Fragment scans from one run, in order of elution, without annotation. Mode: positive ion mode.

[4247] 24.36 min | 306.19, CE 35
```text
144.10|326
289.06|9999
```

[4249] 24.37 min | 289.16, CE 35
```text
236.17|666
248.19|320
254.05|9999
272.07|5195
272.98|468
274.18|377
281.02|313
```

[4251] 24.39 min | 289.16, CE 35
```text
235.16|699
253.05|9999
271.03|4699
```

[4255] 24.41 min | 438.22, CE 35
```text
135.11|2118
137.11|1653
261.25|655
279.16|759
299.16|504
317.06|3589
365.10|1642
383.14|4731
400.49|1662
401.10|9999
403.11|741
418.14|892
420.30|975
429.10|483
```

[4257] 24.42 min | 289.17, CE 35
```text
235.02|756
253.12|9999
270.49|1133
271.09|4123
```

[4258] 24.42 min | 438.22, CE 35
```text
135.19|2171
137.15|1105
261.31|514
279.20|600
299.17|763
317.14|2184
365.24|1165
383.10|4675
392.23|793
401.07|9999
403.18|666
418.14|859
419.44|637
420.28|1446
```

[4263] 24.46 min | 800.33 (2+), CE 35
```text
525.20|1162
534.43|9999
535.40|2676
544.38|1649
1053.27|1858
1054.61|1263
1055.40|3549
1056.61|2457
1057.40|3742
1058.38|2038
1187.39|1307
1188.66|1711
1189.48|2130
1190.46|1191
```

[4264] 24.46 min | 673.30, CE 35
```text
303.32|1308
305.35|633
321.27|2469
323.26|1489
341.05|3264
343.11|1084
621.16|1915
633.19|6435
635.32|1784
641.19|2568
652.73|2434
653.35|9999
654.32|856
655.35|2937
```

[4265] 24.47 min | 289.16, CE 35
```text
171.15|458
235.25|756
253.08|9999
269.19|680
270.50|895
271.14|5737
```

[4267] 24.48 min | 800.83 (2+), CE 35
```text
468.34|997
525.28|1096
534.34|9999
535.37|2658
536.32|523
544.36|1783
1055.36|1290
1056.73|3181
1057.46|7690
1058.45|1577
1187.35|575
1188.56|1476
1189.47|4997
1190.52|1212
```

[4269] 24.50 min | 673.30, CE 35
```text
303.30|986
321.25|1614
341.07|2695
621.27|1204
632.39|1310
633.22|5903
634.26|1086
635.19|2228
639.16|1062
651.27|1218
652.45|3086
653.30|9999
654.34|1529
655.21|2031
```

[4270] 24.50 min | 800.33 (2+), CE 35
```text
444.46|609
468.35|1247
525.15|882
534.35|9999
535.13|2279
535.85|776
709.92|1341
1054.59|583
1055.39|2959
1056.40|4033
1057.37|6230
1187.32|1384
1188.46|2483
1189.45|3518
```

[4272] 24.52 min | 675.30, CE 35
```text
262.97|403
305.30|1120
323.17|2457
342.58|412
343.31|1882
623.31|1402
631.47|392
634.48|586
635.22|4631
643.33|2881
655.24|9999
656.63|421
657.34|1898
658.52|480
```

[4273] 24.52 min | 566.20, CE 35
```text
181.16|1091
316.27|410
318.21|9999
386.27|2614
```

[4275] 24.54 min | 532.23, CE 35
```text
498.25|4289
499.48|2993
500.27|9999
501.23|2644
```

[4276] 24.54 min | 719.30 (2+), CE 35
```text
387.16|1080
453.21|9999
454.03|4648
455.06|729
463.29|2759
686.27|1813
687.25|2001
845.49|871
893.46|4226
894.48|1593
895.44|2524
1025.42|2499
1026.45|1324
1027.47|1809
```

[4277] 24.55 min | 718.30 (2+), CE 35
```text
312.22|724
387.33|1231
453.32|9999
454.26|1561
463.38|2195
540.19|900
685.14|3645
686.29|1687
891.47|2951
892.47|1481
893.42|2707
1023.39|1666
1024.47|908
1025.52|2427
```

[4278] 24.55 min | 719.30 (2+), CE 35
```text
387.40|1317
453.37|9999
454.34|2253
463.26|3073
464.38|691
687.29|1224
845.49|897
893.47|995
894.55|1672
895.50|3874
896.46|1070
1026.59|1360
1027.50|2802
1028.39|693
```

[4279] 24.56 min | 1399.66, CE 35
```text
1207.16|2793
1351.37|2539
1355.67|9999
1381.68|5859
```

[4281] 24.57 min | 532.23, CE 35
```text
498.26|3452
499.38|2309
500.23|9999
501.22|2573
```

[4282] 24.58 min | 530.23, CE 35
```text
498.24|9999
```

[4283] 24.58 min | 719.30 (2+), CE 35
```text
312.35|771
387.48|1333
453.35|9999
454.36|2345
463.23|1704
464.01|788
892.75|641
893.47|2846
894.45|1578
895.48|2110
1024.87|646
1025.53|1832
1026.52|1083
1027.47|1152
```

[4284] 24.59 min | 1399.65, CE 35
```text
757.38|1684
1220.52|9999
1235.36|2744
1242.31|1593
1266.87|2876
1267.91|3073
```

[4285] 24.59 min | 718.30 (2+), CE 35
```text
312.25|790
387.28|1348
453.33|9999
454.27|1565
462.50|705
463.39|1538
685.29|953
843.47|643
891.43|2597
892.53|1284
893.47|2771
1023.42|1523
1024.56|1030
1025.49|1590
```

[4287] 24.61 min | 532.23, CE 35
```text
498.25|2871
499.40|2359
500.22|9999
501.22|2815
```

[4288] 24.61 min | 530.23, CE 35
```text
498.22|9999
```

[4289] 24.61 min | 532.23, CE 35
```text
500.38|1174
501.25|9999
```

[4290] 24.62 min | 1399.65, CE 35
```text
670.41|6708
941.54|4440
1047.39|2001
1060.65|6801
1235.44|9999
1355.45|5288
```

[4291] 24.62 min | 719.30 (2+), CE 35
```text
312.21|720
387.14|934
387.97|551
453.32|9999
454.38|2302
463.27|2190
845.47|450
891.32|485
893.49|2744
894.49|1310
895.49|1319
1025.32|1832
1026.51|965
1027.45|991
```

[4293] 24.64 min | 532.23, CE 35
```text
498.23|3147
499.51|2968
500.29|9999
501.21|2644
```

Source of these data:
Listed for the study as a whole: Medicago truncatula, blank sample
MS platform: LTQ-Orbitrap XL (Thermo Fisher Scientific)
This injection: tissue: shoot; treatment: 18O-labeled; cultivar: Jemalong A17; organism: Medicago truncatula
Title: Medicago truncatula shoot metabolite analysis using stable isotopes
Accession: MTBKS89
